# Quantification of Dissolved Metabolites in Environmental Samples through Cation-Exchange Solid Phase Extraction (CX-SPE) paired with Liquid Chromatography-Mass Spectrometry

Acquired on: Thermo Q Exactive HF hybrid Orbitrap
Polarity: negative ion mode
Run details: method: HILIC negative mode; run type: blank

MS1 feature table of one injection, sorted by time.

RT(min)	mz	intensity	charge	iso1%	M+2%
11.25	169.052	4.6e4	-	-	-
11.25	199.073	4.6e4	-	-	-
11.25	132.020	4.5e4	-	-	-
11.25	176.082	4.5e4	-	-	-
11.25	122.071	4.4e4	-	-	-
11.25	149.054	4.4e4	-	-	-
11.25	84.044	4.3e4	-	-	-
11.25	255.101	4.2e4	-	-	-
11.25	79.029	4.1e4	-	-	-
11.26	146.072	1.3e5	-	-	-
11.26	200.057	5.0e4	-	-	-
11.26	193.073	4.9e4	-	-	-
11.26	170.046	4.2e4	-	-	-
11.28	215.033	8.8e4	-	-	-
11.29	104.034	9.5e4	-	-	-
11.29	119.060	8.9e4	-	-	-
11.29	146.054	5.9e4	-	-	-
11.29	232.084	5.6e4	-	-	-
11.29	158.072	5.5e4	-	-	-
11.31	61.001	2.0e5	-	-	-
11.31	94.963	5.7e4	-	-	-
11.31	171.102	4.3e4	-	-	-
11.34	352.045	2.5e5	1	20	-
11.34	373.023	1.6e5	-	-	-
11.34	114.935	1.2e5	-	-	-
11.34	350.044	6.4e4	-	-	-
11.34	395.006	5.6e4	-	-	-
11.34	145.983	4.0e4	-	-	-
11.36	257.013	9.4e4	-	-	-
11.39	212.018	7.0e4	-	-	-
11.39	212.132	6.8e4	-	-	-
11.39	139.032	5.9e4	-	-	-
11.41	339.905	9.2e4	-	-	-
11.41	281.249	7.0e4	-	-	-
11.41	228.070	6.9e4	-	-	-
11.42	313.932	2.0e5	-	-	-
11.42	173.035	4.3e4	-	-	-
11.44	140.985	1.0e5	-	-	-
11.44	235.921	4.1e4	-	-	-
11.45	138.019	1.7e5	-	-	-
11.45	364.890	1.7e5	-	-	-
11.45	294.889	1.2e5	-	-	-
11.45	209.934	9.7e4	-	-	-
11.45	191.056	8.0e4	-	-	-
11.45	258.922	7.6e4	-	-	-
11.47	370.869	2.2e5	1	28	-
11.47	311.902	2.1e5	-	-	-
11.47	134.972	1.7e5	-	-	-
11.47	194.906	1.6e5	-	-	-
11.47	267.073	9.8e4	-	-	-
11.47	366.887	8.8e4	-	-	-
11.47	227.089	7.0e4	-	-	-
11.47	332.885	6.4e4	-	-	-
11.47	97.983	5.0e4	-	-	-
11.47	116.961	4.4e4	-	-	-
11.48	235.954	1.9e5	-	-	-
11.48	136.936	1.9e5	-	-	-
11.48	312.899	1.6e5	-	-	-
11.48	293.892	1.5e5	-	-	-
11.48	287.912	1.2e5	-	-	-
11.48	268.902	9.7e4	-	-	-
11.48	129.091	9.0e4	-	-	-
11.48	346.880	5.3e4	-	-	-
11.48	196.937	5.2e4	-	-	-
11.48	139.975	4.9e4	-	-	-
11.48	289.909	4.9e4	-	-	-
11.50	288.910	2.8e5	-	-	-
11.50	61.116	2.6e5	-	-	-
11.50	147.029	1.5e5	-	-	-
11.50	78.973	1.2e5	-	-	-
11.50	161.083	1.1e5	-	-	-
11.50	200.094	1.0e5	-	-	-
11.50	108.995	9.3e4	-	-	-
11.50	94.740	8.6e4	-	-	-
11.50	61.027	8.3e4	-	-	-
11.50	95.220	7.8e4	-	-	-
11.50	212.878	6.5e4	-	-	-
11.50	156.954	6.4e4	-	-	-
11.50	218.963	6.4e4	-	-	-
11.50	109.941	5.2e4	-	-	-
11.50	217.072	4.8e4	-	-	-
11.50	169.052	4.5e4	-	-	-
11.50	365.890	4.2e4	-	-	-
11.52	61.017	1.5e5	-	-	-
11.52	234.933	1.4e5	-	-	-
11.52	61.004	6.3e4	-	-	-
11.52	211.276	6.1e4	-	-	-
11.52	112.039	5.8e4	-	-	-
11.52	203.056	5.6e4	-	-	-
11.52	205.504	5.6e4	-	-	-
11.52	354.867	5.5e4	-	-	-
11.52	226.109	4.4e4	-	-	-
11.52	215.010	4.2e4	-	-	-
11.53	137.940	2.4e5	-	-	-
11.53	108.019	2.0e5	-	-	-
11.53	141.000	1.4e5	-	-	-
11.53	114.935	1.3e5	-	-	-
11.53	216.922	6.8e4	-	-	-
11.53	195.939	6.0e4	-	-	-
11.53	84.027	4.6e4	-	-	-
11.53	98.966	4.3e4	-	-	-
11.53	137.046	4.2e4	-	-	-
11.55	204.089	9.1e4	-	-	-
11.55	200.057	8.6e4	-	-	-
11.55	108.039	8.2e4	-	-	-
11.55	256.915	6.2e4	-	-	-
11.55	255.100	5.8e4	-	-	-
11.55	151.051	4.4e4	-	-	-
11.55	241.085	4.2e4	-	-	-
11.55	61.010	4.0e4	-	-	-
11.58	66.009	3.6e5	-	-	-
11.58	122.035	3.3e5	-	-	-
11.58	65.997	2.1e5	-	-	-
11.58	93.008	1.8e5	-	-	-
11.58	116.024	1.3e5	-	-	-
11.58	67.029	1.3e5	-	-	-
11.58	184.062	1.1e5	-	-	-
11.58	135.056	1.0e5	-	-	-
11.58	104.024	9.9e4	-	-	-
11.58	201.078	9.7e4	-	-	-
11.58	69.008	9.5e4	-	-	-
11.58	84.019	8.8e4	-	-	-
11.58	76.987	7.8e4	-	-	-
11.58	160.062	7.8e4	-	-	-
11.58	76.003	7.6e4	-	-	-
11.58	158.046	7.5e4	-	-	-
11.58	196.063	7.5e4	-	-	-
11.58	135.030	6.3e4	-	-	-
11.58	154.061	6.0e4	-	-	-
11.58	151.062	5.6e4	-	-	-
11.58	176.082	5.5e4	-	-	-
11.58	115.014	5.2e4	-	-	-
11.58	122.071	4.7e4	-	-	-
11.58	155.036	4.1e4	-	-	-
11.60	210.078	8.7e4	-	-	-
11.60	185.083	8.4e4	-	-	-
11.60	79.029	5.8e4	-	-	-
11.60	205.073	5.6e4	-	-	-
11.60	117.045	5.1e4	-	-	-
11.60	162.030	5.1e4	-	-	-
11.60	232.084	4.3e4	-	-	-
11.64	225.089	1.0e5	-	-	-
11.64	300.905	8.1e4	-	-	-
11.64	94.004	6.9e4	-	-	-
11.64	211.074	5.9e4	-	-	-
11.64	115.029	5.2e4	-	-	-
11.64	203.997	4.9e4	-	-	-
11.64	121.059	4.2e4	-	-	-
11.66	61.027	7.1e4	-	-	-
11.66	145.983	5.2e4	-	-	-
11.69	161.045	1.8e5	-	-	-
11.69	114.935	1.3e5	-	-	-
11.69	129.055	7.0e4	-	-	-
11.71	185.046	5.0e4	-	-	-
11.74	146.045	8.5e4	-	-	-
11.74	115.050	4.8e4	-	-	-
11.77	90.009	2.1e5	-	-	-
11.77	215.068	4.4e4	-	-	-
11.79	61.996	3.4e5	-	-	-
11.79	199.073	5.7e4	-	-	-
11.81	61.004	7.4e4	-	-	-
11.81	195.029	5.2e4	-	-	-
11.82	180.077	4.4e4	-	-	-
11.84	377.086	1.1e5	-	-	-
11.89	212.133	7.2e4	-	-	-
11.89	267.073	5.1e4	-	-	-
11.90	216.089	1.1e5	-	-	-
11.90	404.105	4.6e4	-	-	-
11.90	417.976	4.6e4	-	-	-
11.90	363.091	4.3e4	-	-	-
11.92	61.036	6.8e4	-	-	-
11.93	207.992	6.8e4	-	-	-
11.95	61.017	9.1e4	-	-	-
11.97	92.032	5.1e4	-	-	-
11.97	151.051	4.5e4	-	-	-
11.97	78.958	4.4e4	-	-	-
11.97	187.098	4.4e4	-	-	-
11.98	114.935	1.1e5	-	-	-
11.98	208.025	9.4e4	-	-	-
12.00	121.029	3.4e5	-	-	-
12.01	61.001	2.5e5	-	-	-
12.03	132.029	1.9e5	-	-	-
12.03	149.046	1.5e5	-	-	-
12.03	184.062	1.1e5	-	-	-
12.03	172.051	5.0e4	-	-	-
12.03	211.074	4.9e4	-	-	-
12.03	132.019	4.8e4	-	-	-
12.03	176.057	4.1e4	-	-	-
12.05	114.935	9.6e4	-	-	-
12.05	200.094	7.7e4	-	-	-
12.08	114.004	1.4e5	-	-	-
12.10	61.027	5.3e4	-	-	-
12.10	164.035	4.7e4	-	-	-
12.10	184.020	4.2e4	-	-	-
12.11	94.963	5.0e4	-	-	-
12.13	88.039	4.4e4	-	-	-
12.13	79.029	4.4e4	-	-	-
12.14	322.887	1.0e5	-	-	-
12.14	114.935	1.0e5	-	-	-
12.16	111.970	3.0e5	-	-	-
12.16	137.024	4.8e4	-	-	-
12.19	114.935	9.4e4	-	-	-
12.19	95.984	4.0e4	-	-	-
12.21	122.035	2.7e5	-	-	-
12.26	93.018	6.1e4	-	-	-
12.26	206.163	5.9e4	-	-	-
12.26	82.960	4.4e4	-	-	-
12.27	93.034	2.6e5	-	-	-
12.27	199.018	1.4e5	-	-	-
12.27	312.012	1.1e5	-	-	-
12.27	170.027	4.5e4	-	-	-
12.27	94.924	4.3e4	-	-	-
12.29	210.059	2.0e5	-	-	-
12.29	61.116	1.9e5	-	-	-
12.29	159.030	9.2e4	-	-	-
12.29	61.027	7.7e4	-	-	-
12.29	212.878	6.1e4	-	-	-
12.29	211.276	6.0e4	-	-	-
12.29	61.036	5.9e4	-	-	-
12.31	123.901	1.8e5	-	-	-
12.31	212.018	8.9e4	-	-	-
12.31	146.054	6.9e4	-	-	-
12.31	428.851	5.1e4	-	-	-
12.32	113.023	4.9e4	-	-	-
12.32	137.002	4.7e4	-	-	-
12.32	68.024	4.5e4	-	-	-
12.34	118.040	3.5e5	-	-	-
12.34	89.013	8.9e4	-	-	-
12.34	120.019	8.3e4	-	-	-
12.34	191.094	6.9e4	-	-	-
12.34	118.951	4.1e4	-	-	-
12.36	159.067	3.4e5	-	-	-
12.36	66.009	2.9e5	-	-	-
12.36	90.009	2.8e5	-	-	-
12.36	147.067	2.6e5	-	-	-
12.36	108.019	2.4e5	-	-	-
12.36	107.024	2.3e5	-	-	-
12.36	149.046	1.8e5	-	-	-
12.36	121.040	1.8e5	-	-	-
12.36	172.062	1.6e5	-	-	-
12.36	173.083	1.4e5	-	-	-
12.36	96.056	1.2e5	-	-	-
12.36	114.935	9.6e4	-	-	-
12.36	123.019	8.6e4	-	-	-
12.36	162.078	8.3e4	-	-	-
12.36	76.987	8.3e4	-	-	-
12.36	69.008	7.7e4	-	-	-
12.36	188.057	7.1e4	-	-	-
12.36	243.100	6.9e4	-	-	-
12.36	79.029	6.8e4	-	-	-
12.36	78.958	6.4e4	-	-	-
12.36	155.035	6.4e4	-	-	-
12.36	241.085	5.8e4	-	-	-
12.36	237.090	5.7e4	-	-	-
12.36	199.062	5.5e4	-	-	-
12.36	188.094	5.1e4	-	-	-
12.36	162.030	5.1e4	-	-	-
12.36	169.051	5.0e4	-	-	-
12.36	93.045	5.0e4	-	-	-
12.36	115.014	4.9e4	-	-	-
12.36	112.051	4.7e4	-	-	-
12.36	126.030	4.1e4	-	-	-
12.37	61.017	9.0e4	-	-	-
12.39	61.116	1.4e5	-	-	-
12.41	78.918	6.0e4	-	-	-
12.41	255.100	5.0e4	-	-	-
12.42	166.014	1.9e5	-	-	-
12.42	141.000	1.5e5	-	-	-
12.42	115.039	1.0e5	-	-	-
12.42	122.024	7.9e4	-	-	-
12.42	110.071	5.2e4	-	-	-
12.42	92.927	4.6e4	-	-	-
12.42	176.046	4.2e4	-	-	-
12.42	406.869	4.1e4	-	-	-
12.44	201.078	8.8e4	-	-	-
12.44	329.125	5.7e4	-	-	-
12.44	224.094	4.1e4	-	-	-
12.45	242.997	5.3e4	-	-	-
12.47	122.035	2.2e5	-	-	-
12.47	212.132	8.3e4	-	-	-
12.47	189.040	6.8e4	-	-	-
12.49	196.063	6.2e4	-	-	-
12.50	94.997	4.2e4	-	-	-
12.52	135.019	5.1e4	-	-	-
12.52	211.074	4.8e4	-	-	-
12.52	180.077	4.3e4	-	-	-
12.54	212.019	6.8e4	-	-	-
12.55	440.861	4.6e4	-	-	-
12.57	61.116	1.3e5	-	-	-
12.59	61.002	1.4e5	-	-	-
12.59	114.935	9.3e4	-	-	-
12.60	122.035	2.8e5	-	-	-
12.60	129.018	8.4e4	-	-	-
12.60	137.046	5.3e4	-	-	-
12.60	140.071	4.2e4	-	-	-
12.62	116.928	3.6e5	-	-	-
12.62	194.906	2.5e5	-	-	-
12.62	125.899	7.2e4	-	-	-
12.63	139.006	1.5e5	-	-	-
12.63	177.040	1.0e5	-	-	-
12.63	114.935	8.7e4	-	-	-
12.63	388.124	6.1e4	-	-	-
12.63	459.114	5.4e4	-	-	-
12.63	374.128	4.4e4	-	-	-
12.63	257.939	4.3e4	-	-	-
12.65	375.132	3.2e5	-	-	-
12.65	481.096	1.1e5	-	-	-
12.65	227.089	6.3e4	-	-	-
12.65	503.078	4.7e4	-	-	-
12.65	237.090	4.1e4	-	-	-
12.67	115.075	1.2e5	-	-	-
12.67	391.124	1.0e5	-	-	-
12.67	61.027	6.6e4	-	-	-
12.67	212.016	6.4e4	-	-	-
12.67	399.155	6.3e4	-	-	-
12.67	587.060	6.2e4	-	-	-
12.68	416.146	2.8e5	-	-	-
12.68	397.114	9.5e4	-	-	-
12.68	355.154	8.5e4	-	-	-
12.68	415.142	5.4e4	-	-	-
12.70	122.035	2.2e5	-	-	-
12.70	61.004	6.5e4	-	-	-
12.70	61.017	6.2e4	-	-	-
12.70	230.105	5.1e4	-	-	-
12.72	102.027	1.1e5	-	-	-
12.73	61.001	2.8e5	-	-	-
12.73	120.037	1.4e5	-	-	-
12.73	170.009	7.4e4	-	-	-
12.75	61.996	2.8e5	-	-	-
12.75	227.092	7.7e4	-	-	-
12.75	212.019	6.5e4	-	-	-
12.76	192.998	7.9e4	-	-	-
12.76	143.026	6.1e4	-	-	-
12.83	175.024	1.0e5	-	-	-
12.84	178.934	4.6e4	-	-	-
12.86	125.899	6.7e4	-	-	-
12.88	122.035	2.8e5	-	-	-
12.88	237.090	4.9e4	-	-	-
12.89	90.009	2.0e5	-	-	-
12.89	144.056	1.4e5	-	-	-
12.89	69.008	7.5e4	-	-	-
12.89	191.057	6.5e4	-	-	-
12.89	174.067	6.4e4	-	-	-
12.89	199.073	4.7e4	-	-	-
12.89	176.046	4.4e4	-	-	-
12.91	61.001	3.1e5	-	-	-
12.91	144.975	1.9e5	-	-	-
12.91	377.983	7.7e4	-	-	-
12.93	244.906	1.1e5	-	-	-
12.93	61.036	5.6e4	-	-	-
12.93	61.005	5.4e4	-	-	-
12.93	246.898	4.6e4	-	-	-
12.93	173.035	4.4e4	-	-	-
12.94	122.035	2.3e5	-	-	-
12.96	124.001	5.3e4	-	-	-
12.97	138.019	3.1e5	-	-	-
12.97	417.976	4.7e4	-	-	-
12.97	138.940	4.1e4	-	-	-
12.99	94.029	3.5e5	-	-	-
12.99	145.013	8.5e4	-	-	-
12.99	440.861	7.4e4	-	-	-
13.01	160.025	4.7e4	-	-	-
13.02	180.077	4.3e4	-	-	-
13.02	199.062	4.1e4	-	-	-
13.07	191.019	5.2e4	-	-	-
13.07	180.926	5.0e4	-	-	-
13.11	126.904	4.7e4	-	-	-
13.12	216.993	7.2e4	-	-	-
13.12	84.990	4.1e4	-	-	-
13.17	294.904	2.8e5	-	-	-
13.17	212.017	7.3e4	-	-	-
13.17	176.057	4.2e4	-	-	-
13.20	61.116	1.3e5	-	-	-
13.22	122.035	2.6e5	-	-	-
13.22	199.062	4.6e4	-	-	-
13.22	188.094	4.3e4	-	-	-
13.24	130.998	5.4e4	-	-	-
13.29	115.003	1.9e5	-	-	-
13.29	61.116	1.7e5	-	-	-
13.29	163.024	1.3e5	-	-	-
13.29	116.959	6.8e4	-	-	-
13.30	188.939	3.2e5	-	-	-
13.30	119.946	6.8e4	-	-	-
13.30	101.980	5.0e4	-	-	-
13.32	310.878	9.7e4	-	-	-
13.32	61.998	7.9e4	-	-	-
13.32	212.130	6.5e4	-	-	-
13.35	114.935	8.3e4	-	-	-
13.37	115.003	2.0e5	-	-	-
13.40	122.035	2.4e5	-	-	-
13.40	141.000	1.1e5	-	-	-
13.40	212.133	5.7e4	-	-	-
13.42	181.014	2.5e5	-	-	-
13.42	107.986	5.8e4	-	-	-
13.43	114.935	8.4e4	-	-	-
13.45	334.897	2.3e5	-	-	-
13.45	61.027	6.2e4	-	-	-
13.45	118.951	5.2e4	-	-	-
13.45	193.035	4.2e4	-	-	-
13.45	506.833	4.0e4	-	-	-
